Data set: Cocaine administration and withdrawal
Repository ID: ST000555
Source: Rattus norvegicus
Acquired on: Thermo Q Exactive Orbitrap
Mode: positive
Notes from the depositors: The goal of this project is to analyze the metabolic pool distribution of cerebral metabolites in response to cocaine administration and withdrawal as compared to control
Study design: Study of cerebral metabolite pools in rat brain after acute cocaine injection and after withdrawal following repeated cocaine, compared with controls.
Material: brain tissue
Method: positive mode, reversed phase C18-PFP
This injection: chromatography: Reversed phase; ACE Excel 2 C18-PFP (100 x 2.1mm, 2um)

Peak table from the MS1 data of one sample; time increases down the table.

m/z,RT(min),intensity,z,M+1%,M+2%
782.7,3.44,3.0e4,-,-,-
337.6,3.44,2.9e4,-,-,-
762.6,3.44,2.7e4,-,-,-
652.4,3.44,1.2e5,1,34,-
448.0,3.44,7.5e4,-,-,-
884.8,3.44,7.4e4,-,-,-
606.9,3.44,7.1e4,-,-,-
683.3,3.44,5.0e4,1,52,-
740.2,3.44,4.4e4,-,-,-
785.5,3.44,4.4e4,1,61,23
450.8,3.44,4.2e4,-,-,-
883.2,3.44,3.7e4,-,-,-
240.0,3.44,3.7e4,-,-,-
318.2,3.44,3.7e4,-,-,-
759.5,3.44,3.6e4,-,-,-
765.8,3.44,3.5e4,-,-,-
468.3,3.44,3.2e4,-,-,-
647.2,3.44,2.9e4,-,-,-
635.2,3.44,2.9e4,-,-,-
448.9,3.45,1.1e5,-,-,-
657.5,3.45,9.9e4,1,44,-
315.0,3.45,9.3e4,1,33,16
708.4,3.45,7.8e4,-,-,-
376.2,3.45,7.2e4,-,-,-
726.7,3.45,6.0e4,-,-,-
579.1,3.45,5.6e4,1,46,-
445.1,3.45,5.3e4,-,-,-
330.2,3.45,5.3e4,-,-,-
632.4,3.45,5.0e4,-,-,-
704.3,3.45,4.7e4,-,-,-
830.4,3.45,4.7e4,-,-,-
424.2,3.45,4.6e4,-,-,-
919.2,3.45,4.3e4,1,79,-
844.0,3.45,4.2e4,-,-,-
241.1,3.45,4.2e4,-,-,-
775.7,3.45,4.0e4,-,-,-
332.0,3.45,3.4e4,-,-,-
951.1,3.45,3.2e4,-,-,-
993.7,3.45,3.0e4,-,-,-
271.1,3.45,3.0e4,-,-,-
